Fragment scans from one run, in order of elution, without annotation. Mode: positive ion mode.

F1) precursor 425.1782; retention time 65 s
peaks = [(56.895, 4), (102.055, 7), (120.081, 11), (148.061, 7), (160.129, 6), (213.788, 5), (213.895, 6), (231.114, 6), (238.247, 6), (261.069, 5), (312.095, 6), (425.179, 100)]

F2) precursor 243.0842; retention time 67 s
peaks = [(72.081, 14), (81.070, 15), (95.049, 11), (109.065, 14), (111.081, 12), (114.066, 24), (115.050, 12), (119.086, 13), (123.044, 12), (123.081, 16), (149.097, 12), (155.070, 13), (156.139, 18), (169.086, 14), (179.071, 12), (199.108, 12), (207.102, 13), (243.084, 100)]

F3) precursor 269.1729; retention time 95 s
peaks = [(81.070, 3), (95.085, 3), (99.044, 3), (103.039, 4), (109.065, 3), (109.101, 4), (111.044, 3), (111.080, 4), (128.144, 3), (137.097, 3), (165.054, 3), (165.091, 3), (165.922, 3), (173.097, 3), (195.113, 3), (224.091, 3), (253.107, 4), (269.172, 100)]

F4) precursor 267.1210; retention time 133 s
peaks = [(71.050, 3), (97.065, 3), (99.044, 4), (101.060, 3), (105.034, 4), (109.065, 4), (123.081, 3), (125.060, 3), (135.081, 3), (135.092, 3), (152.071, 5), (191.107, 3), (198.077, 3), (209.118, 4), (249.076, 3), (249.111, 5), (250.108, 3), (267.121, 100)]

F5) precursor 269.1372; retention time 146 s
peaks = [(81.034, 7), (81.070, 6), (93.070, 6), (95.049, 7), (99.044, 8), (107.086, 6), (109.065, 13), (123.081, 10), (135.081, 6), (169.087, 7), (173.097, 7), (174.022, 6), (193.087, 7), (209.118, 6), (251.128, 9), (252.124, 8), (253.108, 6), (269.137, 100)]

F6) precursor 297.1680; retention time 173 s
peaks = [(81.070, 6), (93.070, 5), (95.049, 5), (99.044, 11), (109.065, 8), (111.081, 6), (119.086, 5), (121.101, 5), (123.081, 8), (125.060, 6), (125.096, 5), (133.065, 8), (135.081, 5), (139.076, 5), (151.076, 6), (167.118, 8), (181.086, 5), (297.168, 100)]

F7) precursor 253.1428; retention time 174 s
peaks = [(81.070, 23), (85.065, 21), (93.070, 23), (95.049, 20), (95.086, 28), (97.065, 20), (107.086, 25), (109.065, 32), (119.086, 24), (123.081, 23), (133.101, 26), (135.081, 21), (144.081, 23), (175.112, 34), (209.118, 29), (235.133, 22), (235.170, 27), (253.142, 100)]

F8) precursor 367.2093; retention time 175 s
peaks = [(70.065, 4), (81.070, 4), (85.065, 3), (89.060, 5), (93.070, 5), (95.049, 3), (99.044, 7), (109.065, 6), (109.101, 3), (116.071, 4), (125.060, 3), (137.046, 4), (149.096, 3), (165.091, 5), (349.198, 8), (350.202, 3), (351.215, 3), (367.209, 100)]

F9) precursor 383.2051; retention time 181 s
peaks = [(70.065, 8), (81.070, 8), (89.060, 10), (95.049, 7), (95.086, 7), (97.065, 9), (99.044, 14), (101.060, 8), (109.065, 11), (116.071, 13), (123.081, 9), (126.092, 7), (133.101, 7), (149.096, 9), (183.102, 7), (347.187, 7), (365.194, 8), (383.204, 100)]

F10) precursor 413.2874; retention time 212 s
peaks = [(81.034, 1), (81.070, 1), (83.086, 1), (85.065, 1), (86.097, 1), (95.086, 1), (99.044, 1), (107.086, 1), (109.065, 1), (109.101, 1), (119.086, 1), (121.102, 1), (123.080, 1), (133.102, 1), (145.101, 1), (183.102, 1), (209.118, 2), (413.287, 100)]

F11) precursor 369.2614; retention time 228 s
peaks = [(60.045, 13), (81.070, 9), (93.070, 7), (95.086, 14), (97.065, 8), (99.044, 9), (101.060, 12), (107.086, 12), (109.065, 7), (111.081, 10), (123.081, 8), (125.097, 7), (131.086, 11), (133.101, 8), (159.117, 7), (324.252, 8), (334.238, 8), (369.261, 100)]

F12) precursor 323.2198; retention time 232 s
peaks = [(57.034, 7), (67.055, 6), (71.049, 6), (93.070, 8), (95.086, 10), (97.065, 9), (99.044, 13), (109.065, 8), (109.101, 6), (111.081, 9), (119.086, 6), (125.097, 7), (141.092, 6), (143.107, 6), (197.079, 10), (199.170, 11), (306.206, 8), (323.220, 100)]

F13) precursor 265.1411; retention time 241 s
peaks = [(55.055, 5), (81.070, 5), (86.097, 6), (93.070, 7), (95.086, 4), (97.065, 5), (99.044, 4), (107.086, 4), (109.065, 5), (109.101, 4), (120.081, 4), (121.101, 6), (123.081, 5), (125.060, 4), (149.096, 5), (167.107, 4), (249.148, 4), (265.141, 100)]

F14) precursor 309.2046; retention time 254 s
peaks = [(81.070, 7), (93.070, 9), (95.086, 9), (99.044, 7), (99.080, 6), (107.086, 7), (109.101, 7), (119.086, 8), (123.081, 8), (133.101, 6), (135.117, 6), (139.076, 6), (193.123, 6), (207.092, 8), (235.098, 7), (275.201, 7), (291.195, 9), (309.204, 100)]

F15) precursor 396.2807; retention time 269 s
peaks = [(67.055, 13), (79.055, 12), (81.070, 18), (95.086, 21), (107.086, 16), (109.101, 11), (121.101, 11), (134.965, 10), (135.117, 12), (145.101, 9), (163.076, 11), (191.107, 9), (272.128, 11), (280.264, 19), (325.216, 11), (356.225, 11), (379.315, 13), (396.281, 100)]

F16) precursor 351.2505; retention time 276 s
peaks = [(67.055, 1), (69.070, 2), (71.086, 2), (81.034, 2), (81.070, 3), (90.977, 3), (95.049, 2), (95.085, 3), (99.044, 1), (109.101, 2), (119.086, 2), (121.065, 1), (121.101, 2), (177.127, 1), (195.138, 2), (211.169, 2), (291.229, 2), (351.251, 100)]

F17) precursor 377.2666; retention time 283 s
peaks = [(81.070, 5), (83.086, 3), (85.933, 2), (91.890, 5), (91.893, 4), (95.086, 5), (97.065, 3), (107.086, 3), (113.131, 3), (133.102, 4), (159.116, 3), (167.107, 4), (206.833, 3), (377.266, 100)]

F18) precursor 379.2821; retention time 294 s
peaks = [(50.922, 1), (68.911, 1), (68.951, 1), (71.050, 1), (71.086, 1), (81.070, 1), (83.086, 1), (89.060, 1), (90.977, 1), (91.891, 1), (97.065, 1), (123.081, 1), (133.086, 1), (151.097, 1), (198.980, 1), (245.309, 1), (285.729, 1), (379.282, 100)]

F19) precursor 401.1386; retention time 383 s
peaks = [(55.030, 6), (55.055, 5), (57.070, 8), (63.903, 7), (63.969, 7), (68.891, 7), (81.070, 8), (89.060, 11), (91.892, 17), (95.086, 12), (111.117, 8), (227.117, 8), (333.151, 18), (341.077, 8), (343.813, 9), (396.719, 9), (401.139, 100)]

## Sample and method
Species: Homo sapiens
Instrument: Q Exactive
Study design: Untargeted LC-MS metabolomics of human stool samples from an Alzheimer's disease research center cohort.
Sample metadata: material: stool
Dataset: U19 Stanford ADRC Samples
Accession: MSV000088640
